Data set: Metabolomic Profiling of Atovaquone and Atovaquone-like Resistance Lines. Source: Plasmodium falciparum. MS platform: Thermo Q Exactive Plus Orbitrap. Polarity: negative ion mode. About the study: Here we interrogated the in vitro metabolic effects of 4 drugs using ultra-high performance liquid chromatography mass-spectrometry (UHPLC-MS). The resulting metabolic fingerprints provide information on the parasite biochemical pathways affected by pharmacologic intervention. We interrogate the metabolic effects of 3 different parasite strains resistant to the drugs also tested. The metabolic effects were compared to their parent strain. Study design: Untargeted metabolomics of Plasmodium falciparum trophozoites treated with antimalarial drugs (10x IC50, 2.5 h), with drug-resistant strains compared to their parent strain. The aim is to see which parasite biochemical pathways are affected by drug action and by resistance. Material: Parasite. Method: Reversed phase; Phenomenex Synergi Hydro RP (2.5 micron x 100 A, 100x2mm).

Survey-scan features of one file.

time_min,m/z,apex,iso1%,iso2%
12.14,236.129,6.0e4,-,-
12.14,166.051,4.8e4,-,-
12.15,174.077,1.5e5,-,-
12.15,261.055,9.2e4,-,-
12.15,223.145,6.9e4,-,-
12.15,179.092,5.3e4,-,-
12.15,229.057,5.3e4,-,-
12.16,279.083,2.2e5,11,-
12.16,166.984,1.5e5,-,-
12.16,307.114,5.7e4,-,-
12.17,155.033,2.6e5,-,-
12.17,273.066,2.2e5,-,-
12.17,339.006,1.1e5,-,-
12.20,198.083,8.0e4,-,-
12.22,182.979,2.6e5,-,-
12.22,249.134,6.6e4,-,-
12.25,361.086,5.3e4,-,-
12.27,115.004,2.3e5,-,-
12.28,154.015,5.6e4,-,-
12.29,183.033,9.2e4,-,-
12.29,262.166,8.3e4,-,-
12.29,239.042,4.7e4,-,-
12.30,276.145,5.6e4,-,-
12.30,317.245,4.8e4,-,-
12.31,297.120,6.4e4,-,-
12.33,229.192,3.0e5,-,-
12.33,289.213,2.8e5,18,-
12.33,173.101,2.3e5,-,-
12.33,157.051,2.1e5,-,-
12.33,254.176,7.7e4,-,-
12.34,194.119,7.7e4,-,-
12.34,190.077,6.7e4,-,-
12.34,213.125,5.9e4,-,-
12.34,275.198,5.2e4,-,-
12.38,216.187,5.0e4,-,-
12.39,191.073,2.7e5,-,-
12.39,174.113,2.5e5,-,-
12.39,123.033,1.4e5,-,-
12.39,286.031,1.1e5,-,-
12.39,204.028,6.0e4,-,-
